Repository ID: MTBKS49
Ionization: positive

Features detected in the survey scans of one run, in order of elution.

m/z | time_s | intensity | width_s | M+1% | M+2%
183.964 | 764 | 2.4e1 | 6 | - | -
140.991 | 764 | 9.2e1 | 6 | - | -
429.237 | 764 | 7.2e1 | 16 | - | -
336.257 | 764 | 5.6e1 | 16 | - | -
242.953 | 765 | 5.1e1 | 9 | - | -
108.909 | 765 | 2.6e1 | 5 | - | -
108.515 | 766 | 2.6e1 | 59 | - | -
244.949 | 766 | 2.4e1 | 4 | - | -
603.087 | 767 | 2.3e1 | 5 | - | -
114.077 | 767 | 2.3e1 | 5 | - | -
505.163 | 768 | 5.5e1 | 5 | - | -
141.982 | 768 | 4.0e1 | 7 | - | -
448.237 | 768 | 2.9e1 | 8 | - | -
142.991 | 768 | 4.3e1 | 5 | - | -
409.268 | 768 | 4.1e1 | 8 | - | -
140.985 | 769 | 1.0e2 | 5 | - | -
429.233 | 769 | 6.4e1 | 6 | - | -
135.969 | 769 | 2.6e1 | 14 | - | -
503.168 | 770 | 9.9e1 | 15 | - | -
242.956 | 770 | 4.4e1 | 5 | - | -
223.987 | 770 | 4.3e1 | 44 | - | -
106.906 | 770 | 2.5e1 | 21 | - | -
391.279 | 771 | 3.9e1 | 21 | - | -
732.561 | 771 | 3.4e1 | 8 | - | -
603.100 | 771 | 2.3e1 | 5 | - | -
244.882 | 772 | 2.7e1 | 9 | - | -
133.975 | 773 | 4.7e1 | 9 | - | -
336.258 | 773 | 4.1e1 | 3 | - | -
177.053 | 774 | 7.6e1 | 88 | - | -
186.980 | 774 | 7.1e1 | 20 | - | -
140.994 | 775 | 7.2e1 | 10 | - | -
140.949 | 775 | 3.0e1 | 3 | - | -
137.965 | 775 | 2.9e1 | 14 | - | -
108.905 | 775 | 2.7e1 | 17 | - | -
336.254 | 776 | 3.2e1 | 4 | - | -
409.268 | 777 | 3.2e1 | 3 | - | -
133.931 | 777 | 3.0e1 | 27 | - | -
100.957 | 779 | 3.1e1 | 22 | - | -
313.901 | 779 | 2.4e1 | 13 | - | -
408.257 | 779 | 2.8e1 | 3 | - | -
507.337 | 779 | 2.5e1 | 3 | - | -
140.993 | 780 | 8.0e1 | 13 | - | -
103.959 | 780 | 2.8e1 | 18 | - | -
114.958 | 781 | 3.1e1 | 27 | - | -
614.478 | 781 | 2.3e1 | 8 | - | -
142.991 | 781 | 3.6e1 | 23 | - | -
244.882 | 782 | 2.4e1 | 7 | - | -
108.907 | 782 | 2.4e1 | 25 | - | -
141.986 | 782 | 3.1e1 | 7 | - | -
144.983 | 783 | 2.9e1 | 5 | - | -
116.962 | 784 | 2.5e1 | 4 | - | -
613.475 | 784 | 2.7e1 | 18 | - | -
284.908 | 785 | 3.8e1 | 17 | - | -
732.559 | 786 | 3.2e1 | 6 | - | -
507.327 | 786 | 2.5e1 | 13 | - | -
133.974 | 788 | 4.5e1 | 18 | - | -
335.150 | 790 | 2.9e1 | 7 | - | -
102.129 | 792 | 3.4e1 | 14 | - | -
106.908 | 793 | 2.8e1 | 5 | - | -
261.218 | 793 | 5.0e1 | 14 | - | -
409.187 | 793 | 3.5e1 | 12 | - | -
156.990 | 794 | 2.6e1 | 6 | - | -
391.280 | 795 | 3.4e1 | 10 | - | -
187.923 | 795 | 2.4e1 | 3 | - | -
671.275 | 795 | 2.5e1 | 8 | - | -
335.251 | 796 | 3.4e1 | 3 | - | -
114.955 | 796 | 2.6e1 | 4 | - | -
393.267 | 796 | 2.4e1 | 5 | - | -
144.985 | 796 | 2.9e1 | 6 | - | -
840.495 | 796 | 2.3e1 | 3 | - | -
657.283 | 797 | 4.7e1 | 8 | - | -
183.961 | 797 | 2.4e1 | 6 | - | -
133.931 | 798 | 2.5e1 | 22 | - | -
284.909 | 799 | 3.9e1 | 11 | - | -
154.966 | 799 | 3.2e1 | 7 | - | -
689.284 | 799 | 2.8e1 | 7 | - | -
335.144 | 799 | 2.6e1 | 5 | - | -
409.177 | 799 | 2.5e1 | 4 | - | -
111.518 | 799 | 5.5e1 | 5 | - | -
655.270 | 799 | 4.8e1 | 9 | 66 | -
839.499 | 799 | 2.4e1 | 3 | - | -
199.168 | 800 | 2.4e1 | 5 | - | -
103.957 | 800 | 2.3e1 | 8 | - | -
297.077 | 801 | 2.4e1 | 8 | - | -
732.557 | 801 | 4.4e1 | 11 | - | -
354.271 | 802 | 7.2e1 | 12 | - | -
245.878 | 802 | 6.2e1 | 44 | - | -
657.292 | 802 | 5.0e1 | 8 | - | -
100.959 | 802 | 2.7e1 | 8 | - | -
111.519 | 802 | 6.4e1 | 13 | - | -
657.280 | 802 | 5.9e1 | 8 | - | -
113.014 | 802 | 4.2e1 | 4 | - | -
244.884 | 802 | 2.7e1 | 12 | - | -
141.984 | 803 | 3.1e1 | 7 | - | -
640.286 | 804 | 3.7e1 | 11 | - | -
673.283 | 804 | 3.1e1 | 13 | - | -
409.184 | 804 | 2.6e1 | 9 | - | -
261.222 | 804 | 3.8e1 | 4 | - | -
617.418 | 804 | 3.3e1 | 12 | - | -
839.495 | 804 | 2.3e1 | 3 | - | -
